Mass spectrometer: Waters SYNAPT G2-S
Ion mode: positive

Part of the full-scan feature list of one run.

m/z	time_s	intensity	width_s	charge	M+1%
197.119	261	1.7e2	6	-	-
307.845	261	1.4e2	5	-	-
161.090	261	1.3e2	4	-	-
246.851	261	3.7e2	2	-	-
117.955	261	2.3e2	2	-	-
142.956	261	1.5e2	4	-	-
117.932	261	1.5e2	1	-	-
136.915	261	1.2e2	5	-	-
151.915	262	1.8e2	3	-	-
102.009	262	5.2e2	5	-	-
100.928	262	2.4e2	8	-	-
262.844	262	1.9e2	1	-	-
209.972	262	1.8e2	10	-	-
275.874	262	1.5e2	7	-	-
234.852	262	1.4e2	1	-	-
177.119	262	1.4e2	4	-	-
179.982	262	1.7e2	10	-	-
128.966	262	1.2e2	5	-	-
137.958	262	3.0e2	4	-	-
201.878	262	2.8e2	6	-	-
217.849	262	2.7e2	5	-	-
413.246	262	1.9e2	4	-	-
219.924	262	1.5e2	5	-	-
192.933	262	1.5e2	13	-	-
175.912	263	2.0e2	3	-	-
130.003	263	1.6e2	3	-	-
103.951	263	1.3e2	1	-	-
121.967	263	1.2e2	5	-	-
202.886	263	8.0e1	2	-	-
70.939	263	7.9e1	3	-	-
161.007	263	1.2e2	5	-	-
381.807	263	8.8e1	3	-	-
138.945	263	1.4e2	5	-	-
181.917	263	1.3e2	6	-	-
161.089	265	1.7e2	4	-	-
157.995	265	1.5e2	6	-	-
220.924	265	8.3e1	4	-	-
428.016	265	1.3e2	3	-	-
210.924	265	1.2e2	5	-	-
154.960	265	9.2e1	4	-	-
230.874	265	8.9e1	4	-	-
98.966	266	1.8e2	4	-	-
268.893	266	1.1e2	4	-	-
191.909	266	8.6e1	1	-	-
213.879	266	2.8e2	5	-	-
185.916	266	1.2e2	5	-	-
114.963	266	2.0e2	5	-	-
136.915	266	1.5e2	6	-	-
122.054	266	1.4e2	1	-	-
263.857	266	8.5e1	3	-	-
117.955	266	7.4e1	5	-	-
150.907	266	1.8e2	2	-	-
208.934	266	3.9e2	6	-	-
171.140	266	1.9e2	1	-	-
131.076	266	1.5e2	1	-	-
280.857	266	1.6e2	1	-	-
209.971	266	1.6e2	2	-	-
111.087	266	1.3e2	3	-	-
143.952	266	5.9e1	3	-	-
219.887	267	1.3e2	3	-	-
221.885	267	8.6e1	5	-	-
171.142	267	3.1e2	3	-	-
178.115	267	2.0e2	1	-	-
121.966	267	1.5e2	2	-	-
134.937	267	1.4e2	3	-	-
241.873	267	2.4e2	7	-	-
269.896	267	7.2e1	2	-	-
258.875	268	3.1e2	3	-	-
100.928	268	1.9e2	3	-	-
177.948	268	1.9e2	2	-	-
145.029	268	1.6e2	5	-	-
149.017	268	2.0e2	13	-	-
94.962	268	2.0e2	4	-	-
301.061	268	1.8e2	1	-	-
187.118	268	1.6e2	1	-	-
195.112	268	1.8e2	2	-	-
186.948	268	1.3e2	6	-	-
210.923	268	1.1e2	1	-	-
96.968	268	9.6e1	5	-	-
131.964	268	8.3e1	4	-	-
110.956	268	1.4e2	7	-	-
262.847	268	1.3e2	3	-	-
137.958	269	3.3e2	1	-	-
161.005	269	2.8e2	14	-	-
247.880	269	2.4e2	5	-	-
223.897	269	1.8e2	4	-	-
196.904	269	1.6e2	3	-	-
120.076	269	1.5e2	6	-	-
307.847	269	1.1e2	6	-	-
241.870	269	2.0e2	3	-	-
128.966	269	1.5e2	5	-	-
113.935	269	9.6e1	3	-	-
131.999	269	7.8e1	1	-	-
117.930	269	5.0e2	7	-	-
268.897	269	3.5e2	2	-	-
177.121	269	1.9e2	4	-	-
140.061	269	1.2e2	5	-	-
99.965	269	2.2e2	2	-	-
118.081	269	1.9e2	2	-	-
125.981	269	1.6e2	3	-	-
90.973	269	1.4e2	3	-	-
154.984	269	1.1e2	2	-	-
55.933	269	6.7e1	2	-	-
157.076	269	4.6e2	2	-	-
246.850	269	3.4e2	2	-	-
98.967	269	2.0e2	4	-	-
110.004	269	1.9e2	4	-	-
219.048	269	1.8e2	2	-	-
143.952	269	9.5e1	3	-	-
214.907	270	3.7e2	5	-	-
183.105	270	2.4e2	6	-	-
413.247	270	1.8e2	4	-	-
187.915	270	2.3e2	4	-	-
173.921	270	1.9e2	3	-	-
158.968	270	1.3e2	6	-	-
136.071	270	7.4e1	3	-	-
156.955	271	4.8e2	6	-	-
111.964	271	3.2e2	4	-	-
137.959	271	3.2e2	2	-	-
194.107	271	3.1e2	4	-	-
151.915	271	2.1e2	4	-	-
218.098	271	1.7e2	7	-	-
138.958	271	1.9e2	4	-	-
138.968	271	1.3e2	3	-	-
199.169	271	8.5e1	4	-	-
140.992	271	7.3e1	3	-	-
181.978	272	3.0e2	3	-	-
184.915	272	1.1e2	3	-	-
126.072	272	8.2e1	2	-	-
268.901	272	2.6e2	3	-	-
176.924	272	1.4e2	2	-	-
197.120	272	1.3e2	7	-	-
219.924	272	1.2e2	8	-	-
142.955	272	1.2e2	4	-	-
70.939	272	1.1e2	6	-	-
178.902	273	9.6e1	3	-	-
293.097	273	7.2e1	4	-	-
209.972	273	2.4e2	4	-	-
152.051	273	2.0e2	7	-	-
131.999	273	1.2e2	2	-	-
192.933	273	2.1e2	3	-	-
241.874	273	2.0e2	2	-	-
429.221	273	1.3e2	7	-	-
157.995	273	1.2e2	5	-	-
95.970	273	2.3e2	2	-	-
94.961	273	1.7e2	3	-	-
428.019	273	1.6e2	3	-	-
157.954	273	1.3e2	2	-	-
141.929	273	1.2e2	7	-	-
176.977	273	1.1e2	6	-	-
110.956	273	1.1e2	8	-	-
207.975	273	9.8e1	1	-	-
136.926	273	4.3e2	1	-	-
194.109	273	4.3e2	5	-	-
184.877	273	3.0e2	2	-	-
118.081	273	1.3e2	5	-	-
185.915	273	1.1e2	3	-	-
133.922	274	1.8e2	3	-	-
98.980	274	1.2e2	1	-	-
90.973	274	1.1e2	3	-	-
193.923	274	3.8e2	2	-	-
128.966	274	1.4e2	2	-	-
328.861	274	1.2e2	1	-	-
213.880	274	2.4e2	2	-	-
114.961	274	2.6e2	3	-	-
187.915	274	1.4e2	2	-	-
280.856	274	9.6e1	2	-	-
140.954	275	2.4e2	9	-	-
182.952	275	2.1e2	10	-	-
116.971	275	2.7e2	3	-	-
120.006	275	8.8e1	2	-	-
246.850	275	2.6e2	4	-	-
101.960	275	1.8e2	2	-	-
191.923	275	1.0e2	3	-	-
182.182	275	6.6e1	2	-	-
138.958	276	3.2e2	2	-	-
170.089	276	1.8e2	3	-	-
103.952	276	1.2e2	5	-	-
140.062	276	1.1e2	4	-	-
187.918	276	1.0e2	3	-	-
241.872	276	1.8e2	7	-	-
218.859	276	1.3e2	2	-	-
234.923	276	1.2e2	3	-	-
273.844	276	9.6e1	3	-	-
202.886	276	9.2e1	5	-	-
169.899	276	1.8e2	5	-	-
154.960	276	1.3e2	3	-	-
128.967	276	1.1e2	3	-	-
258.875	277	2.3e2	6	-	-
219.887	277	1.9e2	3	-	-
193.898	277	1.2e2	3	-	-
115.935	277	1.0e2	3	-	-
114.967	278	3.4e2	2	-	-
247.883	278	2.0e2	5	-	-
301.061	278	1.9e2	5	-	-
197.903	278	1.3e2	4	-	-
236.927	278	3.5e2	9	-	-
219.044	278	3.0e2	7	-	-
139.957	278	2.0e2	4	-	-
125.102	278	1.9e2	3	-	-
230.881	278	4.6e2	2	-	-
130.060	278	1.8e2	10	-	-
150.908	278	1.8e2	7	-	-
193.926	278	1.1e2	3	-	-
260.923	278	9.3e1	4	-	-
85.942	279	8.4e1	3	-	-
156.883	279	2.0e2	3	-	-
273.878	279	1.5e2	2	-	-
70.939	279	7.9e1	3	-	-
196.904	279	1.7e2	4	-	-
233.066	279	1.4e2	2	-	-
120.076	279	9.8e1	6	-	-
268.897	279	3.2e2	2	-	-
71.927	279	1.6e2	9	-	-
113.935	279	1.4e2	7	-	-
152.048	279	1.2e2	3	-	-
109.964	279	1.1e2	2	-	-
97.957	279	8.0e1	4	-	-
191.931	280	4.2e2	2	-	-
131.925	280	2.1e2	5	-	-
157.997	280	1.3e2	7	-	-
98.980	280	9.6e1	3	-	-
189.013	280	8.0e1	2	-	-
130.003	280	1.6e2	5	-	-
197.120	280	1.5e2	7	-	-
125.981	281	2.6e2	1	-	-
307.845	281	1.8e2	2	-	-
110.004	281	1.2e2	4	-	-
102.009	281	3.8e2	3	-	-
173.042	281	9.6e1	3	-	-
157.076	281	4.6e2	3	-	-
161.089	281	1.1e2	3	-	-
209.937	281	6.0e1	1	-	-
182.955	281	3.7e2	3	-	-
218.099	281	2.3e2	2	-	-
121.966	281	2.0e2	5	-	-
357.825	281	6.4e1	2	-	-
167.910	282	4.2e2	7	-	-
181.919	282	1.0e2	3	-	-
309.923	282	7.3e1	2	-	-
140.955	282	2.4e2	4	-	-
186.916	282	1.4e2	3	-	-
87.941	282	8.6e1	2	-	-
223.897	282	3.4e2	3	-	-
145.923	282	2.5e2	7	-	-
301.061	283	1.9e2	5	-	-
179.982	283	1.9e2	3	-	-
177.949	283	1.3e2	4	-	-
158.912	283	8.5e1	3	-	-
110.972	283	7.8e1	3	-	-
114.964	283	2.0e2	1	-	-
118.080	283	1.8e2	5	-	-
104.004	283	4.5e2	3	-	-
154.961	283	1.3e2	3	-	-
186.893	283	1.2e2	2	-	-
246.851	283	3.5e2	1	-	-
183.105	283	2.0e2	4	-	-
112.045	283	1.6e2	3	-	-
241.874	284	3.3e2	2	-	-
161.006	284	2.3e2	3	-	-
347.800	284	1.1e2	3	-	-
200.137	284	8.1e1	2	-	-
181.980	284	6.9e1	1	-	-
171.141	284	2.6e2	3	-	-
150.907	284	2.0e2	2	-	-
131.997	284	1.6e2	4	-	-
138.959	284	2.0e2	2	-	-
149.017	284	1.9e2	5	-	-
392.798	284	1.3e2	5	-	-
124.951	284	1.2e2	12	-	-
139.958	284	1.2e2	11	-	-
307.842	284	9.3e1	2	-	-
250.893	284	7.2e1	2	-	-
193.921	285	2.6e2	3	-	-
183.924	285	8.7e1	2	-	-
348.055	285	5.8e1	1	-	-
173.070	285	5.1e2	3	-	-
280.080	285	3.4e2	3	-	-
279.852	285	1.6e2	3	-	-
192.933	285	1.4e2	4	-	-
162.047	285	1.0e2	2	-	-
194.945	285	8.4e1	3	-	-
262.845	285	2.0e2	3	-	-
114.968	285	1.9e2	2	-	-
183.103	285	1.7e2	4	-	-
161.087	285	8.7e1	1	-	-
268.894	285	3.2e2	1	-	-
241.871	285	2.1e2	2	-	-
280.861	285	9.7e1	2	-	-
181.101	285	8.9e1	7	-	-
290.847	285	7.1e1	2	-	-
201.878	286	2.1e2	4	-	-
209.971	286	1.7e2	2	-	-
87.941	286	1.6e2	3	-	-
114.960	286	2.1e2	2	-	-
275.876	286	1.9e2	6	-	-
309.923	286	1.6e2	1	-	-
139.982	286	4.6e2	4	-	-
131.924	286	2.4e2	5	-	-
138.962	286	1.9e2	2	-	-
101.960	286	1.4e2	11	-	-
143.953	286	1.4e2	4	-	-
140.956	286	1.2e2	4	-	-
145.028	286	1.0e2	3	-	-
200.133	286	8.0e1	2	-	-
128.966	286	7.7e1	1	-	-
219.888	287	1.9e2	4	-	-
258.872	287	1.6e2	2	-	-
125.102	287	1.6e2	2	-	-
138.984	287	1.4e2	4	-	-
233.069	287	2.5e2	2	-	-
240.874	287	1.1e2	1	-	-
135.986	287	9.7e1	5	-	-
199.172	287	1.6e2	2	-	-
149.900	287	1.4e2	3	-	-
230.879	287	3.5e2	2	-	-
181.978	287	2.2e2	2	-	-
197.120	287	2.1e2	4	-	-
301.058	287	1.4e2	2	-	-
217.848	288	1.4e2	5	-	-
207.976	288	1.3e2	6	-	-
142.955	288	2.1e2	5	-	-
130.060	288	2.1e2	4	-	-
116.971	288	2.3e2	8	-	-
114.965	288	2.0e2	4	-	-
307.847	288	1.5e2	5	-	-
260.926	288	1.2e2	3	-	-
279.855	288	1.0e2	5	-	-
193.921	289	2.8e2	5	-	-
168.947	289	1.1e2	5	-	-
236.928	290	4.7e2	3	-	-
161.089	291	1.8e2	3	-	-
156.956	291	4.5e2	10	-	-
70.939	291	2.0e2	4	-	-
196.903	291	1.1e2	4	-	-
179.984	291	1.0e2	4	-	-
94.961	291	2.9e2	3	-	-
130.002	291	2.4e2	1	-	-
247.882	291	2.1e2	3	-	-
98.968	291	1.8e2	5	-	-
110.956	291	1.7e2	1	-	-
133.923	291	1.4e2	3	-	-
186.894	291	6.8e1	4	-	-
194.109	291	5.0e2	1	-	-
209.973	291	2.8e2	2	-	-
134.937	291	1.9e2	2	-	-
309.925	291	1.2e2	3	-	-
295.820	291	1.1e2	1	-	-
307.846	291	2.1e2	2	-	-
262.849	291	1.9e2	4	-	-
275.874	291	1.3e2	4	-	-
527.230	291	1.1e2	1	-	-
136.106	291	1.0e2	2	-	-
189.917	291	9.6e1	2	-	-
125.981	292	2.2e2	1	-	-
114.960	292	2.2e2	2	-	-
193.910	292	2.1e2	1	-	-
116.972	292	1.6e2	5	-	-
195.114	292	2.9e2	4	-	-
167.911	292	2.9e2	3	-	-
117.955	292	1.5e2	2	-	-
392.796	292	1.4e2	3	-	-
112.047	292	1.3e2	2	-	-
108.957	292	2.4e2	5	-	-
125.102	292	1.8e2	2	-	-
139.958	292	1.7e2	2	-	-
92.962	292	1.3e2	6	-	-
184.916	292	1.1e2	2	-	-
143.953	292	1.8e2	5	-	-
95.969	292	1.8e2	3	-	-
273.879	292	1.7e2	2	-	-
187.119	292	1.6e2	4	-	-
199.170	292	1.1e2	2	-	-
185.916	293	1.9e2	1	-	-
187.086	293	1.6e2	2	-	-
157.995	293	1.1e2	3	-	-
136.055	293	3.7e2	1	-	-
138.959	293	2.4e2	2	-	-
169.898	293	1.4e2	1	-	-
303.869	293	1.2e2	2	-	-
183.926	293	1.2e2	1	-	-
260.923	293	1.2e2	1	-	-
141.977	294	2.9e2	1	-	-
261.118	294	2.4e2	2	-	-
113.935	294	1.6e2	5	-	-
179.097	294	8.7e1	2	-	-
218.918	294	4.0e2	5	-	-
230.880	294	3.8e2	4	-	-
124.951	294	1.5e2	5	-	-
194.108	294	5.4e2	3	-	-
151.915	294	2.4e2	1	-	-
179.981	294	1.9e2	2	-	-
173.042	294	1.7e2	11	-	-
168.947	294	1.3e2	5	-	-
258.875	294	3.0e2	4	-	-
121.967	294	2.6e2	5	-	-
218.099	294	2.8e2	3	-	-
550.578	294	2.5e2	4	-	-
234.853	294	1.6e2	3	-	-
115.002	294	1.5e2	4	-	-
